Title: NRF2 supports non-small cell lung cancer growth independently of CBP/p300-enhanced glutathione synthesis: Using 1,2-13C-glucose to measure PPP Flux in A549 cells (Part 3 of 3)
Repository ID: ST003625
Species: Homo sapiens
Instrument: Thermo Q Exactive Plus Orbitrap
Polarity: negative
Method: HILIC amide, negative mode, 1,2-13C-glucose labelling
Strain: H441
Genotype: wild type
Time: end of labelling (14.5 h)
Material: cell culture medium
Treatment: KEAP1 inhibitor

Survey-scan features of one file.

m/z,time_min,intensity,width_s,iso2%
277.166,0.97,2.5e5,2,-
389.291,0.97,2.4e5,3,-
353.210,0.97,2.4e5,3,-
155.070,0.97,2.3e5,2,-
132.867,0.97,2.3e5,5,-
323.220,0.97,2.1e5,3,-
366.270,0.97,2.1e5,2,-
451.023,0.97,2.0e5,2,-
355.158,0.97,1.8e5,3,-
207.138,0.97,1.7e5,3,-
226.007,0.97,1.7e5,2,-
213.149,0.97,1.7e5,4,-
358.993,0.97,1.7e5,8,-
62.020,0.97,1.6e5,48,-
203.110,0.97,1.6e5,3,-
86.023,0.97,1.5e5,7,-
482.783,0.97,1.5e5,4,-
95.980,0.97,1.4e5,4,-
327.254,0.97,1.3e5,3,-
263.165,0.97,1.3e5,3,-
147.011,0.97,1.2e5,20,-
588.231,0.97,1.1e5,5,-
62.003,0.97,9.3e4,8,-
209.118,0.97,9.0e4,5,-
173.081,0.97,7.6e4,4,-
299.044,0.97,9.3e5,3,-
315.058,0.97,8.2e5,3,-
301.238,0.97,3.7e5,3,-
285.065,0.97,2.1e5,3,-
327.057,0.97,1.8e5,4,-
225.149,0.97,1.7e5,4,-
88.969,0.97,1.7e5,2,-
243.053,0.97,1.6e5,3,-
528.069,0.97,1.4e5,3,-
171.873,0.97,1.3e5,5,-
394.844,0.97,9.0e4,6,-
211.170,0.97,8.6e4,14,-
106.040,0.98,5.6e5,1,-
495.299,0.98,1.6e5,2,-
95.981,0.98,1.5e5,3,-
360.048,0.98,1.3e5,3,-
191.107,0.98,8.4e4,2,-
193.090,0.98,3.0e5,3,-
267.233,0.98,2.9e5,3,-
376.042,0.98,1.8e5,4,-
187.097,0.98,1.4e5,3,-
61.019,0.98,1.9e5,2,-
165.022,0.98,1.5e5,11,-
235.133,0.98,1.3e5,3,-
61.986,0.99,2.6e5,6,-
439.246,0.99,2.6e5,4,-
316.057,0.99,2.0e5,3,-
505.049,0.99,1.8e5,4,-
602.454,0.99,1.8e5,1,-
323.189,0.99,1.7e5,2,-
166.050,0.99,1.4e5,2,-
254.220,0.99,1.4e5,2,-
337.025,0.99,1.3e5,3,-
197.154,0.99,1.1e5,6,-
225.185,0.99,9.7e4,5,-
101.023,0.99,8.9e5,3,-
178.061,0.99,1.3e5,2,-
448.174,0.99,1.2e5,3,-
207.011,1.00,5.7e5,3,-
492.181,1.00,5.3e5,5,-
158.060,1.00,3.1e5,3,-
317.212,1.00,2.7e5,3,-
514.018,1.00,2.2e5,2,-
445.200,1.00,2.2e5,2,-
390.203,1.00,1.7e5,2,-
223.019,1.00,1.5e5,1,-
433.317,1.00,1.4e5,3,-
429.029,1.00,1.3e5,2,-
173.956,1.00,1.2e5,2,-
231.123,1.00,1.1e5,2,-
295.228,1.00,1.0e5,4,-
91.029,1.00,1.0e6,6,-
454.051,1.00,7.1e5,2,28
277.181,1.00,5.8e5,3,-
248.846,1.00,4.9e5,8,-
213.185,1.00,3.2e5,4,-
118.926,1.00,3.1e5,9,-
606.047,1.00,1.6e5,2,-
305.082,1.00,1.4e5,2,-
285.029,1.00,1.3e5,2,-
128.996,1.00,1.3e5,2,-
378.053,1.00,1.1e5,2,-
335.217,1.00,8.6e4,3,-
333.220,1.01,2.5e5,2,-
427.032,1.01,1.7e5,3,-
280.115,1.01,1.4e5,2,-
162.055,1.01,1.4e5,4,-
239.092,1.01,1.0e5,3,-
209.118,1.01,9.5e4,1,-
530.049,1.01,8.4e4,2,-
109.039,1.02,4.0e5,5,-
145.050,1.02,3.1e5,1,-
107.035,1.02,2.8e5,1,-
124.050,1.02,2.4e5,3,-
199.006,1.02,2.2e5,3,-
130.040,1.02,2.1e5,3,-
118.040,1.02,1.8e5,1,-
137.023,1.02,1.6e5,3,-
105.045,1.02,1.6e5,5,-
132.056,1.02,1.5e5,2,-
134.035,1.02,1.4e5,2,-
505.135,1.02,1.3e5,3,-
301.005,1.02,1.3e5,5,-
249.149,1.02,1.2e5,3,-
107.024,1.02,9.8e4,4,-
316.188,1.02,9.2e4,1,-
148.050,1.02,8.6e4,3,-
142.040,1.02,7.7e4,3,-
180.839,1.02,7.6e4,7,-
138.018,1.02,6.3e5,3,-
439.999,1.02,2.6e5,3,-
287.044,1.02,1.6e5,3,-
208.046,1.02,1.2e5,2,-
593.130,1.02,1.1e5,2,-
449.312,1.02,7.7e4,3,-
199.170,1.02,6.5e5,4,-
226.060,1.02,5.9e5,3,-
211.046,1.02,4.7e5,3,-
227.058,1.02,3.9e5,3,-
68.013,1.02,3.2e5,4,-
309.171,1.02,1.2e5,8,-
301.060,1.02,1.2e5,3,-
500.244,1.03,7.4e4,2,-
269.212,1.03,9.0e5,3,-
134.893,1.03,8.8e5,2,-
149.008,1.03,5.9e5,3,-
301.023,1.03,4.1e5,2,-
242.038,1.03,2.2e5,3,-
253.123,1.03,1.6e5,2,-
405.249,1.03,1.5e5,3,-
265.148,1.03,1.1e5,7,-
591.995,1.03,1.0e5,3,-
249.002,1.03,9.8e4,3,-
304.034,1.03,8.4e4,3,-
227.004,1.03,7.6e4,4,-
353.014,1.04,6.0e5,3,57
263.165,1.04,6.0e5,3,-
226.065,1.04,2.6e5,3,-
243.036,1.04,1.9e5,3,-
209.968,1.04,1.3e5,3,-
443.036,1.04,1.1e5,2,-
277.015,1.04,9.8e4,2,-
136.015,1.04,8.8e4,2,-
115.075,1.04,6.6e5,20,-
447.134,1.04,6.1e5,3,-
300.025,1.04,5.7e5,3,-
144.044,1.04,2.2e5,4,-
505.010,1.04,8.8e4,3,-
130.956,1.04,8.2e4,6,-
317.037,1.04,7.4e4,2,-
146.024,1.04,7.4e4,3,-
315.229,1.05,3.3e5,3,-
135.044,1.05,3.0e5,3,-
92.024,1.05,2.1e5,5,-
253.144,1.05,1.9e5,3,-
213.055,1.05,1.2e5,3,-
248.080,1.05,1.0e5,3,-
122.035,1.05,8.8e4,5,-
301.213,1.05,8.7e4,2,-
507.007,1.05,8.5e4,3,-
408.224,1.05,8.2e4,2,-
128.034,1.05,7.3e4,7,-
151.039,1.05,6.6e5,3,-
532.029,1.05,3.3e5,3,39
159.065,1.05,3.1e5,4,-
377.004,1.05,2.1e5,5,-
221.154,1.05,1.3e5,4,-
456.031,1.05,1.2e5,3,-
150.001,1.05,1.2e5,3,-
127.050,1.05,1.0e5,7,-
255.196,1.05,1.0e5,5,-
318.203,1.05,9.2e4,2,-
268.094,1.05,7.4e4,5,-
121.028,1.06,1.1e6,3,-
96.959,1.06,5.4e5,4,-
356.171,1.06,2.9e5,3,-
82.953,1.06,2.7e5,3,-
236.105,1.06,1.4e5,4,-
173.003,1.06,9.7e4,7,-
178.842,1.06,9.2e4,2,-
257.175,1.06,1.2e5,3,-
84.950,1.06,9.6e4,4,-
294.179,1.06,4.1e5,3,-
383.176,1.06,2.4e5,3,-
311.223,1.07,1.5e5,4,-
385.173,1.07,1.3e5,2,-
272.231,1.07,1.2e5,3,-
164.034,1.07,8.5e4,3,-
256.961,1.07,7.9e4,7,-
171.138,1.08,4.3e5,61,-
347.199,1.08,2.3e5,2,17
180.102,1.08,2.0e5,2,-
119.975,1.08,2.0e5,7,-
210.931,1.08,1.9e5,7,-
227.165,1.08,1.8e5,4,-
